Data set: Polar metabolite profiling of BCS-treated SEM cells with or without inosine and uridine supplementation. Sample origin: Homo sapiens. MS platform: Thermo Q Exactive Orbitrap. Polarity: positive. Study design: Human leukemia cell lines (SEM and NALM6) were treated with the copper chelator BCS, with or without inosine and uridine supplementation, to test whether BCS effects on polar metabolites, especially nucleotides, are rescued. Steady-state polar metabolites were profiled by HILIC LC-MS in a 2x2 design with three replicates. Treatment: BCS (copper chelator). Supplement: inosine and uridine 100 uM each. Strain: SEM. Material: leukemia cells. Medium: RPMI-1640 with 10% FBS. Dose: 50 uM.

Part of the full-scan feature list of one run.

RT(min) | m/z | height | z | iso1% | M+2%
4.38 | 413.775 | 5.5e5 | 1 | 20 | -
4.38 | 81.045 | 3.3e5 | - | - | -
4.38 | 123.079 | 3.2e5 | - | - | -
4.38 | 174.095 | 1.6e5 | - | - | -
4.38 | 101.071 | 1.5e5 | - | - | -
4.38 | 142.063 | 1.0e5 | - | - | -
4.38 | 748.575 | 8.8e4 | - | - | -
4.38 | 142.086 | 7.2e4 | - | - | -
4.38 | 418.947 | 7.2e4 | - | - | -
4.40 | 775.637 | 9.7e4 | - | - | -
4.40 | 116.070 | 7.0e4 | - | - | -
4.42 | 103.500 | 3.6e5 | - | - | -
4.42 | 380.964 | 2.8e5 | - | - | -
4.42 | 814.972 | 1.9e5 | - | - | -
4.42 | 545.036 | 1.3e5 | - | - | -
4.42 | 413.023 | 1.2e5 | - | - | -
4.42 | 297.134 | 1.1e5 | - | - | -
4.42 | 251.046 | 1.0e5 | - | - | -
4.42 | 283.175 | 9.8e4 | - | - | -
4.42 | 115.086 | 9.5e4 | - | - | -
4.42 | 218.102 | 9.1e4 | - | - | -
4.42 | 818.930 | 8.9e4 | - | - | -
4.42 | 284.294 | 6.2e4 | - | - | -
4.44 | 124.087 | 7.0e5 | - | - | -
4.44 | 90.108 | 3.4e5 | - | - | -
4.44 | 90.547 | 1.3e5 | - | - | -
4.44 | 444.033 | 1.2e5 | - | - | -
4.44 | 476.307 | 1.2e5 | - | - | -
4.44 | 741.478 | 1.1e5 | - | - | -
4.44 | 203.062 | 1.0e5 | - | - | -
4.44 | 171.076 | 9.8e4 | - | - | -
4.44 | 567.063 | 8.5e4 | - | - | -
4.44 | 87.399 | 7.9e4 | - | - | -
4.44 | 215.139 | 7.7e4 | - | - | -
4.44 | 184.006 | 7.6e4 | - | - | -
4.44 | 127.050 | 7.5e4 | - | - | -
4.44 | 114.055 | 5.9e4 | - | - | -
4.44 | 240.069 | 5.7e4 | - | - | -
4.46 | 413.781 | 6.2e5 | 1 | 18 | -
4.46 | 414.236 | 3.9e5 | - | - | -
4.46 | 144.175 | 1.9e5 | - | - | -
4.46 | 85.028 | 9.6e4 | - | - | -
4.48 | 544.033 | 4.5e5 | - | - | -
4.48 | 203.074 | 2.1e5 | - | - | -
4.48 | 445.945 | 1.2e5 | - | - | -
4.48 | 395.970 | 8.2e4 | - | - | -
4.48 | 72.050 | 7.7e4 | - | - | -
4.48 | 347.097 | 6.7e4 | - | - | -
4.48 | 115.075 | 6.0e4 | - | - | -
4.50 | 418.008 | 4.3e5 | - | - | -
4.50 | 415.972 | 1.6e5 | - | - | -
4.52 | 413.968 | 6.9e5 | - | - | -
4.52 | 413.943 | 1.9e5 | - | - | -
4.52 | 209.092 | 9.4e4 | - | - | -
4.52 | 350.326 | 7.6e4 | - | - | -
4.54 | 124.087 | 6.8e5 | - | - | -
4.54 | 266.088 | 1.7e5 | - | - | -
4.54 | 806.567 | 8.4e4 | - | - | -
4.54 | 126.055 | 7.7e4 | - | - | -
4.54 | 103.999 | 5.5e4 | - | - | -
4.54 | 90.330 | 5.5e4 | - | - | -
4.55 | 400.304 | 9.2e4 | - | - | -
4.55 | 200.184 | 8.6e4 | - | - | -
4.55 | 169.061 | 8.1e4 | - | - | -
4.55 | 129.066 | 7.0e4 | - | - | -
4.55 | 199.144 | 5.9e4 | - | - | -
4.57 | 414.230 | 5.5e5 | - | - | -
4.57 | 413.771 | 3.2e5 | - | - | -
4.57 | 142.050 | 3.1e5 | - | - | -
4.57 | 158.190 | 2.2e5 | - | - | -
4.57 | 187.185 | 6.7e4 | - | - | -
4.59 | 89.995 | 3.6e5 | - | - | -
4.59 | 150.104 | 1.3e5 | - | - | -
4.59 | 119.085 | 1.3e5 | - | - | -
4.59 | 315.174 | 1.1e5 | - | - | -
4.59 | 103.751 | 7.5e4 | - | - | -
4.59 | 350.156 | 6.0e4 | - | - | -
4.59 | 138.091 | 5.4e4 | - | - | -
4.59 | 129.107 | 4.8e4 | - | - | -
4.61 | 413.788 | 3.6e5 | - | - | -
4.61 | 395.994 | 1.6e5 | - | - | -
4.61 | 310.309 | 9.2e4 | - | - | -
4.63 | 379.971 | 4.4e5 | - | - | -
4.63 | 650.394 | 2.0e5 | - | - | -
4.63 | 132.096 | 1.2e5 | - | - | -
4.63 | 90.219 | 1.1e5 | - | - | -
4.63 | 414.092 | 8.7e4 | - | - | -
4.63 | 87.399 | 7.4e4 | - | - | -
4.63 | 403.234 | 7.3e4 | - | - | -
4.63 | 195.076 | 5.7e4 | - | - | -
4.63 | 142.123 | 5.6e4 | - | - | -
4.65 | 413.919 | 1.4e5 | - | - | -
4.65 | 124.039 | 1.3e5 | - | - | -
4.65 | 84.508 | 1.0e5 | - | - | -
4.65 | 413.936 | 7.9e4 | - | - | -
4.67 | 470.068 | 4.9e5 | - | - | -
4.67 | 474.010 | 1.9e5 | - | - | -
4.67 | 520.334 | 1.1e5 | - | - | -
4.67 | 564.358 | 1.0e5 | - | - | -
4.67 | 431.002 | 9.5e4 | - | - | -
